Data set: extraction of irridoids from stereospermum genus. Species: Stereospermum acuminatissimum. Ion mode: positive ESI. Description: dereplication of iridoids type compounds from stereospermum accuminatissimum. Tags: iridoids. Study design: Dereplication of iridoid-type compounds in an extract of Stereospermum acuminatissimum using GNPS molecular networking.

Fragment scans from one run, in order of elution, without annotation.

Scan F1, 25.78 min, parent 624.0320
mz int
622.0291 1000
540.0068 100
393.9710 84
477.9901 61
475.9933 59
413.9772 52
558.0161 51
624.0349 50
455.9877 43
289.9436 41
351.9603 40
331.9542 37
415.9721 33
287.9474 32

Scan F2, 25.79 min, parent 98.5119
mz int
69.0341 1000
58.0295 933
87.0052 600
55.9352 342
96.0088 333
70.0645 267
56.0484 233
81.0705 208
93.9558 192

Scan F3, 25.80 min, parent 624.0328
mz int
622.0291 1000
540.0060 113
393.9699 103
477.9890 80
331.9535 78
475.9925 75
351.9598 58
289.9428 56
624.0323 53
558.0166 52
413.9772 51
455.9870 44
269.9373 42
541.0079 39

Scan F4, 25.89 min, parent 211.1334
mz int
211.1337 1000
153.0535 143
45.0323 133
91.0541 121
55.0173 106
107.0504 98
185.0701 92
69.0322 91
141.0552 89
180.0914 87
206.9774 81
71.0839 75
152.1134 75
195.0690 69

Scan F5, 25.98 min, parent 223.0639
mz int
207.0307 1000
91.0564 812
205.0855 792
209.0081 693
105.0695 644
133.0150 624
111.1161 584
147.0458 584
151.0245 564
143.0587 515
119.0498 495
95.0890 446
170.9902 436
169.0345 426

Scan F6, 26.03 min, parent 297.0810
mz int
227.0216 1000
281.0515 903
225.0417 728
190.9996 724
266.9999 631
207.0308 622
91.0570 571
283.0295 493
223.0282 401
257.2493 401
267.9963 396
250.8955 355
275.2608 341
205.0166 327

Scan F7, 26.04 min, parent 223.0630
mz int
207.0328 1000
209.0116 610
151.0225 315
208.0314 234
91.0533 225
196.9740 179
214.9854 179
160.9533 176
169.0346 173
118.9974 171
93.0369 156
205.0851 153
191.0011 150
67.0528 133

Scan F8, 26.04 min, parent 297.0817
mz int
281.0510 1000
225.0412 839
91.0576 461
227.0223 403
209.0111 365
266.9999 328
268.9056 324
247.0123 321
191.0010 290
283.0283 273
231.9012 249
249.9107 208
73.0483 188
223.0259 188

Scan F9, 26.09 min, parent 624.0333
mz int
622.0293 1000
540.0057 103
393.9702 73
413.9771 61
477.9900 58
331.9536 50
455.9871 47
624.0344 44
351.9598 42
558.0171 39
475.9946 37
415.9716 36
269.9368 33
287.9482 33

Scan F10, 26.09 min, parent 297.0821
mz int
281.0522 1000
225.0429 896
91.0586 415
282.0497 411
250.8948 355
265.0190 355
223.0273 270
109.1016 259
209.0131 259
273.9076 259
266.9994 252
232.8831 244
227.0212 230
207.0348 215

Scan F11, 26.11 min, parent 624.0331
mz int
622.0286 1000
540.0067 121
475.9933 89
393.9713 79
331.9535 75
477.9904 74
351.9598 62
413.9760 62
558.0169 56
455.9869 53
289.9435 47
415.9720 46
624.0339 35
125.9913 34

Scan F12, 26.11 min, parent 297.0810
mz int
225.0422 1000
281.0515 731
91.0578 416
267.0013 315
190.9999 308
250.8933 301
228.0222 247
232.8842 247
273.9088 240
171.0939 219
57.0735 215
256.2592 208
221.0118 204
226.0432 201

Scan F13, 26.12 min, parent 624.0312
mz int
622.0290 1000
540.0067 122
393.9710 102
475.9932 76
331.9549 73
477.9895 70
413.9770 69
455.9879 56
558.0176 51
289.9431 44
351.9610 43
287.9478 42
624.0345 42
415.9730 39

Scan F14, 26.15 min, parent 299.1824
mz int
299.1825 1000
91.0568 158
226.0459 130
125.0588 120
236.1980 106
102.9486 101
128.0641 98
129.0579 96
93.0573 89
136.0614 89
233.9008 86
244.8758 86
81.0683 84
197.1322 82

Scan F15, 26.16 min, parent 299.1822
mz int
299.1824 1000
172.1005 175
185.2085 106
243.0311 102
59.0492 100
268.9939 92
228.0165 86
253.0145 81
96.0810 77
152.1152 77
173.1324 77
211.1306 73
254.1821 71
105.0675 69

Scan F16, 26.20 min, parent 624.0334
mz int
622.0283 1000
540.0050 113
393.9693 89
477.9886 71
331.9533 55
413.9750 50
455.9867 49
475.9919 49
558.0147 48
415.9728 42
624.0327 41
289.9427 38
351.9603 37
291.9388 36

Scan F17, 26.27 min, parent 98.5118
mz int
69.0333 1000
58.0284 982
82.0647 273

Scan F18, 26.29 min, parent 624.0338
mz int
622.0287 1000
540.0053 105
455.9872 74
393.9702 63
331.9542 61
413.9762 61
475.9932 58
558.0153 58
477.9879 57
624.0342 46
351.9597 44
289.9422 44
415.9721 41
287.9472 41

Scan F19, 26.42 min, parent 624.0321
mz int
622.0287 1000
540.0058 123
393.9701 89
477.9889 85
475.9931 76
331.9534 76
413.9749 72
455.9869 62
289.9442 58
351.9607 49
558.0157 44
415.9726 44
290.9267 37
541.0084 37

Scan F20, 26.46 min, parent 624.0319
mz int
622.0283 1000
540.0068 129
393.9696 107
475.9926 88
477.9895 77
289.9426 60
455.9873 58
331.9540 57
415.9724 55
413.9761 52
351.9597 46
624.0333 43
558.0172 42
290.9277 36

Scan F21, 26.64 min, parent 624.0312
mz int
622.0285 1000
540.0057 122
393.9705 97
475.9939 64
455.9861 63
477.9898 59
331.9532 56
289.9429 54
413.9769 51
558.0159 48
624.0333 48
287.9478 45
125.9918 44
351.9597 41

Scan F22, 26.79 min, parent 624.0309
mz int
622.0281 1000
540.0051 118
393.9704 81
477.9885 75
475.9922 60
455.9869 60
624.0332 57
287.9460 55
331.9533 54
558.0160 43
413.9772 43
415.9731 38
289.9421 37
351.9594 35

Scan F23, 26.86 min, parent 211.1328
mz int
211.1327 1000
45.0329 124
69.0337 115
128.9543 105
105.0447 100
205.9868 87
108.0551 86
141.0684 86
100.0302 73
156.1550 73
132.0521 66
140.0504 66
90.0473 61
193.1590 61

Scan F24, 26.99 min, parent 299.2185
mz int
299.2195 1000
98.9840 131
257.2481 124
135.1205 120
179.0783 114
279.2290 112
123.1161 99
91.0531 93
89.0653 91
219.8755 89
145.1213 80
121.0290 76
207.1378 76
127.0480 70

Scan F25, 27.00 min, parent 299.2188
mz int
299.2194 1000
225.0148 111
127.0384 110
274.9071 86
171.0900 65
57.0699 62
227.8932 62
97.0648 55
113.0584 52
116.9940 52
149.1320 52
171.0456 51
207.1174 51
226.1799 49

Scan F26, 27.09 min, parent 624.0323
mz int
622.0291 1000
540.0052 124
393.9705 79
413.9763 71
475.9925 63
558.0170 61
477.9896 61
331.9526 58
455.9873 48
624.0344 44
351.9594 44
289.9428 38
245.9370 37
415.9720 36

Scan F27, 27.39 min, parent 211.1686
mz int
109.1021 1000
139.0383 870
69.0702 720
125.0573 670
141.0877 670
126.0304 650
109.0650 630
95.0485 610
128.1080 610
181.9866 580
205.9877 580
97.0289 570
143.0326 570
67.0519 550

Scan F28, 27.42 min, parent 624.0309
mz int
622.0278 1000
540.0049 129
393.9691 96
455.9857 74
475.9926 70
477.9878 69
413.9756 62
558.0145 58
624.0325 54
331.9532 49
245.9358 41
351.9595 39
415.9719 38
289.9421 36

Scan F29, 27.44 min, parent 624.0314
mz int
622.0301 1000
540.0067 120
393.9712 79
477.9903 69
475.9957 65
455.9894 61
331.9541 60
413.9768 58
558.0179 57
289.9425 51
624.0348 41
287.9478 39
351.9610 38
245.9375 34

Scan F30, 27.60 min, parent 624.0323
mz int
622.0287 1000
540.0060 125
477.9893 85
393.9697 85
331.9533 63
475.9934 63
289.9427 62
413.9766 60
558.0166 56
351.9595 50
455.9864 48
415.9719 41
541.0079 36
269.9366 32

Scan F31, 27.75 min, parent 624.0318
mz int
622.0295 1000
540.0063 123
393.9709 101
475.9942 69
331.9531 63
455.9870 61
477.9903 56
413.9777 53
289.9440 51
558.0176 51
269.9373 44
624.0355 38
247.9333 38
245.9367 31

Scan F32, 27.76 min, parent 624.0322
mz int
622.0289 1000
540.0059 128
393.9704 88
477.9896 75
331.9546 73
558.0161 65
475.9934 65
413.9773 61
455.9871 58
289.9440 53
290.9279 42
351.9609 42
624.0348 38
245.9369 36

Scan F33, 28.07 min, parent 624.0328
mz int
622.0290 1000
540.0060 103
393.9703 71
475.9942 61
477.9897 61
413.9769 57
558.0170 56
331.9536 49
455.9873 42
624.0361 41
351.9607 41
289.9429 39

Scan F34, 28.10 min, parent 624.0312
mz int
622.0284 1000
540.0054 114
393.9692 86
477.9890 79
475.9930 79
455.9871 57
331.9535 54
413.9758 53
558.0167 49
415.9712 46
289.9426 38
624.0342 36
329.9579 33
245.9368 32

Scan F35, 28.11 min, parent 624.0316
mz int
622.0284 1000
540.0065 116
393.9696 78
331.9543 74
475.9925 69
477.9885 66
558.0167 57
413.9758 56
455.9877 51
269.9361 47
624.0331 42
351.9590 42
289.9421 41
415.9726 39

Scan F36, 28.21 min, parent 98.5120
mz int
58.0292 1000
69.0350 285
85.0274 145

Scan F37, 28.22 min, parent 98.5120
mz int
69.0346 1000
58.0289 880
55.9338 440
56.0133 350
57.0579 310

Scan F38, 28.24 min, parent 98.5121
mz int
58.0286 1000
46.9772 94

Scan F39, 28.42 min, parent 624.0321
mz int
622.0281 1000
540.0049 130
393.9702 92
477.9873 81
475.9919 77
413.9762 70
331.9529 55
455.9872 54
558.0148 54
351.9588 48
289.9421 38
624.0332 37
287.9461 36
247.9323 32

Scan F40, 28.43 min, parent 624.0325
mz int
622.0283 1000
540.0063 111
393.9703 95
477.9893 82
331.9536 71
475.9932 57
455.9874 55
558.0176 53
624.0348 45
413.9766 41
541.0082 40
289.9435 38
351.9596 38

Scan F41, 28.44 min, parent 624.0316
mz int
622.0283 1000
540.0051 107
393.9699 76
413.9770 57
477.9891 55
475.9937 55
331.9537 55
455.9866 54
624.0345 47
289.9428 46
351.9595 42
558.0162 41
245.9377 34

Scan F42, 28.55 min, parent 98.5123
mz int
58.0286 1000
69.0334 220
87.0052 220
90.9494 175

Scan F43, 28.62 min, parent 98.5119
mz int
58.0285 1000
56.0490 413
82.0665 254

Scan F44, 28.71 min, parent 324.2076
mz int
98.9843 1000
267.1725 373
211.1100 245
155.0470 99
116.9935 93
255.1390 89
201.0908 74
225.0923 65
224.1190 49
208.0895 42
256.1383 40
223.1131 38
178.0794 36
210.0668 36

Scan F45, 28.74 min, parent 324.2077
mz int
98.9843 1000
211.1093 269
267.1720 217
155.0468 182
225.0903 63
116.9946 60
159.0806 56
324.2070 56
201.0924 52
123.1158 49
179.0833 45
109.1000 42
172.0879 36
202.0932 35

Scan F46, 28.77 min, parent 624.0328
mz int
622.0281 1000
540.0056 115
393.9697 101
477.9883 90
331.9529 76
475.9928 76
413.9757 68
455.9864 65
558.0150 61
351.9595 60
624.0353 52
289.9432 38
415.9721 36
245.9370 35

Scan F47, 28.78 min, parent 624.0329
mz int
622.0292 1000
540.0057 135
393.9703 84
477.9898 81
331.9539 71
413.9766 60
475.9943 60
351.9604 51
558.0167 50
624.0345 46
289.9430 46
455.9874 44
247.9326 35

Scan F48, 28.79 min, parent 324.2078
mz int
98.9843 1000
155.0481 180
211.1082 167
223.1125 146
255.1380 118
267.1730 118
201.0912 91
225.0911 79
182.0720 72
210.0993 63
210.0699 60
209.0951 56
116.9953 53
241.1225 53

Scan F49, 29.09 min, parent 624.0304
mz int
622.0283 1000
540.0054 103
393.9703 66
413.9761 63
477.9886 63
331.9531 62
475.9919 53
351.9594 48
415.9711 47
455.9876 45
558.0161 44
624.0340 40
289.9436 37

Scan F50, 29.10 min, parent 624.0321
mz int
622.0284 1000
540.0057 107
393.9697 86
475.9922 62
331.9523 61
558.0155 52
455.9877 52
477.9891 51
413.9761 47
624.0331 42
415.9717 39
351.9597 37
125.9915 33
290.9268 30

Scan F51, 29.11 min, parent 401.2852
mz int
401.2882 1000
95.0868 100
335.1678 70
147.0802 56
182.9697 56
135.0446 54
350.9885 54
113.0599 53
110.0329 49
209.1905 49
133.9685 47
175.0985 47
140.9856 45
255.1570 45

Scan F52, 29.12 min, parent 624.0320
mz int
622.0291 1000
540.0060 132
393.9700 93
477.9892 73
475.9943 66
455.9872 66
413.9760 64
558.0167 59
269.9370 56
331.9531 53
415.9732 36
624.0346 31
329.9576 30
351.9588 30

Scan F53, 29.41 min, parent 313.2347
mz int
313.2344 1000
255.1612 108
157.1217 105
95.0870 99
95.0505 76
281.0011 74
110.0611 73
126.9687 71
177.1617 67
123.0447 66
100.0782 64
235.2027 61
60.0524 59
89.0397 59

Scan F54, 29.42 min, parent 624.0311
mz int
622.0285 1000
540.0056 132
393.9702 95
477.9880 80
331.9528 73
455.9865 69
413.9761 66
558.0164 61
475.9933 61
269.9371 45
289.9431 41
624.0341 39
415.9720 37
291.9386 32

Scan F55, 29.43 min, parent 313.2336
mz int
313.2344 1000
123.1172 101
129.0705 64
165.0696 57
115.0862 56
86.0591 55
182.0641 54
228.9561 52
95.0876 51
231.8545 47
133.0998 46
255.1798 46
134.1067 45
161.0483 45

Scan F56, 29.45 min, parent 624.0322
mz int
622.0292 1000
540.0065 128
393.9695 103
477.9887 80
475.9932 79
413.9757 65
455.9874 63
289.9426 54
558.0167 53
624.0332 52
331.9534 51
351.9595 46
245.9366 41
290.9278 36

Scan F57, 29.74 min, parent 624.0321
mz int
622.0282 1000
540.0057 110
393.9704 70
475.9934 56
477.9884 53
413.9758 51
331.9531 49
455.9857 48
351.9595 43
558.0165 41
624.0342 36
287.9465 34
415.9726 33
289.9427 32

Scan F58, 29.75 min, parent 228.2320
mz int
228.2322 1000
116.1067 164
136.0818 120
117.1114 111
121.9670 88
187.9266 86
168.0655 84
125.0713 76
130.1234 76
91.0548 74
194.0962 74
85.0624 71
186.9721 69
142.9574 67

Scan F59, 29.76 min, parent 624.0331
mz int
622.0282 1000
540.0055 122
393.9701 80
475.9931 80
477.9888 78
331.9535 62
558.0175 49
455.9871 47
624.0337 46
413.9755 43
269.9372 40
351.9586 39
289.9419 37
329.9571 34

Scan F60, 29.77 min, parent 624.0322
mz int
622.0286 1000
540.0059 114
477.9898 73
475.9935 70
393.9701 69
413.9768 53
331.9529 51
455.9878 50
289.9438 45
245.9362 44
558.0167 42
351.9598 40
274.9319 39
415.9716 39
